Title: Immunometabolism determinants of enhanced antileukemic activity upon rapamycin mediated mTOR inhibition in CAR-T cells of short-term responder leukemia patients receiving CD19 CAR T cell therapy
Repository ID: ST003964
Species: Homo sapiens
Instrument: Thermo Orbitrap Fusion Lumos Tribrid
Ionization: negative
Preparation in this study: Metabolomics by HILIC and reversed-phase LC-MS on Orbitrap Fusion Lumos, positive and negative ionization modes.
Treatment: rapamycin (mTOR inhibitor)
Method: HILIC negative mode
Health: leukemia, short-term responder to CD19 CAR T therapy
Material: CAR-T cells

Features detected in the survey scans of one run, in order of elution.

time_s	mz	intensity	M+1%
249	114.921	5.9e4	-
249	88.015	4.2e4	-
249	111.045	4.1e4	-
249	233.103	1.9e5	-
249	112.990	1.3e5	-
252	316.890	6.4e4	-
254	114.920	4.9e4	-
254	238.913	1.6e5	-
254	194.906	1.0e5	-
255	256.961	8.1e4	-
255	140.986	1.4e5	-
257	351.221	4.8e4	-
258	116.934	1.3e5	-
258	198.954	1.5e5	-
258	300.968	6.3e4	-
258	142.925	6.1e4	-
258	80.965	4.7e4	-
258	162.934	4.6e4	-
259	124.980	4.4e4	-
259	114.920	4.9e4	-
259	258.921	4.7e4	-
260	229.108	5.3e4	-
261	158.947	7.3e4	-
261	222.990	4.6e4	-
261	287.970	6.0e4	-
261	122.980	4.4e4	-
262	123.902	3.3e5	-
262	229.970	7.6e4	-
262	449.150	6.5e4	-
262	114.921	5.0e4	-
262	336.899	4.8e4	-
262	174.964	4.2e4	-
264	276.932	5.4e4	-
264	116.035	4.2e4	-
265	221.031	6.0e4	-
265	120.035	4.6e4	-
265	197.958	4.4e4	-
265	213.077	4.5e4	-
266	138.988	2.0e5	-
266	152.043	4.6e4	-
266	325.166	4.1e4	-
266	288.029	4.8e4	-
266	122.981	4.5e4	-
267	161.936	1.7e5	-
267	228.973	4.2e4	-
268	204.942	1.0e5	-
268	173.004	5.3e4	-
268	241.001	4.3e4	-
268	114.920	4.2e4	-
269	140.986	1.9e5	-
269	112.989	1.4e5	-
269	237.917	4.4e4	-
269	114.921	4.2e4	-
270	137.991	5.5e4	-
270	133.051	4.5e4	-
270	180.038	1.3e5	-
270	172.098	6.2e4	-
271	288.013	1.9e5	-
271	158.946	7.6e4	-
271	207.062	6.5e4	-
273	112.990	1.2e5	-
274	123.902	3.3e5	-
274	116.924	5.5e4	-
274	150.042	4.7e4	-
274	287.970	4.7e4	-
275	122.088	9.2e4	-
276	180.042	6.1e4	-
276	203.946	5.5e4	-
277	307.947	4.9e4	-
277	140.986	2.2e5	-
277	247.843	4.3e4	-
278	114.920	4.6e4	-
278	86.025	9.5e4	-
278	105.017	6.5e4	-
279	158.947	5.6e4	-
281	204.087	2.0e5	-
282	222.901	4.4e4	-
283	207.953	4.1e4	-
284	114.921	4.5e4	-
284	337.311	4.4e4	-
285	112.990	1.3e5	-
285	149.987	4.3e4	-
286	287.970	4.9e4	-
287	213.186	4.5e4	-
287	94.995	4.3e4	-
287	398.034	4.2e4	-
288	116.934	1.2e5	-
288	158.947	6.1e4	-
288	122.980	5.7e4	-
288	122.980	5.1e4	-
289	129.056	4.4e5	-
290	114.920	4.6e4	-
291	116.924	5.2e4	-
291	122.971	4.7e4	-
292	144.067	4.2e4	-
293	115.040	3.8e5	-
293	278.185	4.4e4	-
294	148.040	6.0e4	-
294	116.931	5.2e4	-
295	112.004	7.2e4	-
295	288.010	7.2e4	-
296	122.079	5.7e4	-
297	289.129	4.4e4	-
298	117.056	2.4e5	-
298	127.051	8.7e4	-
299	93.009	4.6e5	-
299	103.013	4.3e4	-
300	181.072	3.3e5	-
300	116.931	4.4e4	-
301	121.051	2.0e5	-
301	122.978	4.6e4	-
301	246.984	4.4e4	-
302	112.989	1.2e5	-
302	88.015	4.1e4	-
303	116.934	1.0e5	-
303	288.010	6.2e4	-
304	158.948	4.6e4	-
305	114.921	4.7e4	-
306	122.079	6.0e4	-
307	114.921	5.2e4	-
308	287.979	2.7e5	-
309	112.981	6.2e4	-
312	774.545	3.1e5	51
312	114.921	4.8e4	-
312	772.530	1.7e5	46
313	112.990	1.0e5	-
314	120.057	1.4e5	-
315	147.012	4.8e4	-
315	122.079	7.6e4	-
316	115.040	4.1e5	-
316	121.030	3.8e5	-
316	123.056	4.2e4	-
317	134.061	7.6e4	-
317	116.934	8.7e4	-
317	242.995	4.3e4	-
318	776.560	2.9e5	47
318	760.530	4.2e4	-
319	778.575	1.5e5	45
319	248.080	4.1e4	-
319	149.024	5.3e4	-
319	288.024	4.9e4	-
320	179.054	1.1e5	-
321	407.169	4.2e4	-
322	122.980	7.2e4	-
322	762.543	4.1e4	-
323	115.040	4.4e5	-
323	95.025	2.3e5	-
323	245.078	6.6e4	-
323	112.052	4.3e5	-
323	123.979	1.7e5	-
323	303.083	1.7e5	-
323	736.530	1.3e5	54
323	260.119	4.6e4	-
324	200.056	4.3e4	-
324	79.957	4.4e5	-
324	122.025	5.6e4	-
325	746.514	3.8e5	58
325	279.039	2.7e5	-
325	366.154	2.7e5	19
325	306.058	2.1e5	-
325	281.036	1.1e5	-
325	122.079	8.9e4	-
325	116.934	8.6e4	-
325	153.982	6.3e4	-
325	288.024	5.1e4	-
325	158.947	4.4e4	-
325	152.035	6.3e4	-
325	291.038	4.3e4	-
327	124.972	3.6e5	-
327	115.040	4.8e5	-
328	290.037	3.5e5	-
328	112.990	1.0e5	-
328	389.181	8.4e4	-
329	266.089	2.1e5	-
329	302.066	9.6e4	-
330	288.009	1.1e5	-
330	123.975	6.7e4	-
330	300.132	6.6e4	-
331	116.934	9.1e4	-
331	725.528	4.7e4	-
332	121.078	3.3e5	-
332	122.981	6.7e4	-
332	313.127	9.4e4	-
333	351.065	1.3e5	-
334	122.079	9.5e4	-
334	371.066	6.4e4	-
334	122.970	5.3e4	-
335	124.980	7.5e4	-
335	115.040	4.3e5	7
338	258.122	6.5e4	-
338	171.008	5.3e4	-
338	232.930	4.9e4	-
339	792.554	8.0e4	-
339	116.934	7.5e4	-
339	303.991	6.9e4	-
339	136.028	2.5e5	-
340	115.040	3.7e5	-
341	92.025	4.9e5	6
341	217.034	1.3e5	-
341	726.545	6.8e4	-
